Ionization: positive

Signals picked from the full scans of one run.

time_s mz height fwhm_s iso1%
93 623.007 2.4e1 6 -
93 502.115 2.1e1 10 -
95 231.976 1.5e2 8 -
96 130.048 3.9e2 8 -
96 315.009 9.4e1 5 -
96 233.973 5.9e1 8 -
96 317.012 3.9e1 7 -
96 131.056 3.3e1 9 -
97 234.019 2.9e1 9 -
98 303.977 3.3e1 5 -
99 213.964 9.2e1 5 -
99 228.967 2.6e1 6 -
100 254.990 1.0e2 7 -
104 143.960 2.2e2 96 -
104 145.955 1.2e2 58 -
104 140.996 6.8e1 49 -
104 297.082 3.1e1 12 -
105 184.986 8.9e1 51 18
105 139.987 3.7e1 12 -
106 101.966 5.6e1 56 -
106 141.958 4.7e1 18 -
106 142.992 3.3e1 31 -
106 139.991 3.2e1 21 -
108 332.136 1.7e2 5 22
108 182.965 2.8e1 8 -
109 424.102 2.5e1 6 -
109 137.965 2.1e1 17 -
112 307.077 4.0e2 7 32
112 613.162 1.5e2 4 35
112 165.055 5.1e1 4 -
112 335.042 2.8e1 5 -
113 138.980 2.1e1 7 -
114 332.133 1.7e2 7 -
114 141.962 3.9e1 6 -
116 132.100 2.8e2 4 -
118 507.992 1.4e2 6 -
118 141.958 4.1e1 10 -
118 137.967 2.1e1 7 -
119 210.064 7.2e1 5 -
119 160.081 3.8e1 5 -
121 132.101 2.6e2 6 13
123 392.112 3.0e1 5 -
124 139.987 3.0e1 6 -
127 186.959 5.3e1 17 -
127 142.993 2.3e1 13 -
128 182.961 2.1e1 16 -
134 140.950 2.5e1 6 -
138 538.125 1.2e2 4 -
138 141.959 4.4e1 44 -
139 154.967 2.8e1 13 -
139 307.079 2.5e1 17 -
140 140.956 3.5e1 9 -
141 146.062 7.8e1 7 -
142 113.964 2.4e1 26 -
143 226.070 2.8e2 4 -
143 139.989 2.9e1 31 -
143 224.079 2.0e1 5 -
144 210.076 1.1e2 3 -
144 142.991 2.6e1 20 -
146 138.055 2.9e1 3 -
149 182.963 2.3e1 12 -
150 154.966 2.9e1 13 -
151 167.090 8.0e1 5 -
152 120.080 3.8e2 4 -
152 128.950 2.3e1 7 -
153 166.086 3.3e2 5 -
157 140.952 2.6e1 18 -
163 415.118 7.4e1 4 -
165 154.967 4.0e1 49 -
165 125.968 2.2e1 20 -
166 184.988 6.6e1 24 18
169 138.981 4.8e1 36 -
169 139.992 3.0e1 11 -
171 139.988 3.0e1 22 -
173 147.953 2.2e1 26 -
180 154.969 3.1e1 14 -
181 298.099 7.9e1 3 -
183 137.965 3.8e1 44 -
184 141.961 3.8e1 11 -
188 138.981 4.7e1 14 -
190 125.965 2.7e1 58 -
191 205.097 2.0e2 3 -
191 113.967 2.4e1 13 -
192 113.964 3.1e1 54 -
193 133.976 3.2e1 75 -
196 277.167 1.8e2 3 -
197 133.976 3.2e1 75 -
201 308.028 5.7e1 7 -
202 414.160 5.3e2 3 -
202 252.108 5.0e2 4 -
202 550.036 4.4e2 4 -
202 202.126 2.4e2 3 -
203 504.988 4.6e2 3 -
203 130.065 3.9e2 5 11
203 207.059 3.5e2 6 -
203 506.985 2.3e2 3 -
203 369.111 2.0e2 3 23
206 138.981 4.2e1 7 -
206 113.968 2.4e1 10 -
209 133.974 3.3e1 6 -
210 207.064 2.2e1 13 -
212 757.219 1.1e2 5 -
215 184.987 7.2e1 17 -
215 138.978 4.7e1 14 -
215 139.988 3.6e1 22 -
216 114.967 2.0e1 17 -
217 142.986 2.4e1 7 -
218 141.959 4.5e1 38 -
218 297.088 2.0e1 11 -
220 140.952 4.0e1 79 -
223 741.225 1.5e3 4 38
223 595.167 2.5e2 4 -
223 651.080 5.9e1 6 -
225 186.967 5.6e1 7 -
225 113.964 3.5e1 33 -
227 386.123 1.4e2 5 -
227 154.968 3.5e1 24 -
227 111.019 2.9e1 8 -
228 225.074 6.7e2 4 -
228 208.072 2.0e2 6 -
228 489.054 1.8e2 4 27
228 176.970 1.5e2 3 -
228 491.042 1.2e2 4 -
228 226.081 9.9e1 6 -
228 790.279 9.3e1 3 -
228 443.046 5.5e1 3 -
228 494.004 5.4e1 4 -
228 278.027 5.3e1 7 -
228 145.050 4.8e1 3 -
228 186.958 3.3e1 11 -
230 207.063 8.0e2 5 -
230 409.112 3.6e1 7 -
231 141.962 4.6e1 7 -
235 160.076 3.0e2 4 -
235 534.997 2.0e2 3 -
235 237.069 1.3e2 3 -
235 182.961 2.9e1 25 -
237 225.077 3.1e2 4 -
237 489.052 9.6e1 5 -
237 440.039 8.7e1 3 -
237 236.991 8.1e1 6 -
237 224.069 6.5e1 4 -
237 278.033 5.3e1 3 -
238 207.066 3.2e2 6 19
238 491.029 2.9e1 4 -
240 138.980 4.6e1 17 -
240 125.964 2.5e1 12 -
240 355.119 2.5e1 4 -
242 140.990 6.2e1 19 -
245 757.224 7.0e1 5 32
245 184.986 6.5e1 15 -
246 182.960 2.2e1 7 -
247 101.507 3.4e1 56 -
247 1343.362 2.1e1 8 -
248 186.968 7.4e1 14 -
248 139.990 3.7e1 13 -
248 172.097 3.2e1 5 -
248 114.970 2.2e1 18 -
251 184.983 4.7e1 6 -
252 741.220 8.0e1 4 -
252 141.961 4.1e1 12 -
253 160.074 5.1e1 6 -
253 137.966 4.2e1 66 -
254 236.184 3.6e2 4 -
254 127.039 2.8e1 4 -
255 595.165 1.8e3 4 33
255 433.113 1.5e2 3 -
255 145.051 2.4e1 3 -
255 142.992 2.1e1 16 -
258 154.968 3.8e1 44 -
259 113.964 3.5e1 22 -
259 182.963 2.3e1 20 -
260 741.229 5.7e1 6 -
262 114.966 2.3e1 8 -
263 184.986 6.4e1 22 -
264 141.959 4.6e1 31 -
265 140.995 5.6e1 16 -
266 111.020 4.1e1 5 -
267 125.966 3.0e1 43 -
270 160.076 6.1e2 4 12
270 534.998 5.0e2 3 28
270 130.067 7.3e1 3 -
270 455.043 6.0e1 4 -
270 577.021 2.0e1 5 -
271 207.139 8.4e1 5 -
271 225.151 4.7e1 3 -
275 579.170 2.8e3 3 -
275 433.112 8.7e2 3 21
275 581.178 2.2e2 3 -
275 674.105 3.7e1 6 -
278 139.989 3.7e1 20 -
278 142.992 2.2e1 16 -
283 145.955 6.5e1 151 -
283 558.284 4.5e1 6 -
288 154.965 3.5e1 8 -
289 111.018 3.8e1 5 -
292 355.015 1.1e2 6 -
292 225.077 1.0e2 6 -
292 233.974 9.0e1 9 -
292 679.152 6.3e1 5 -
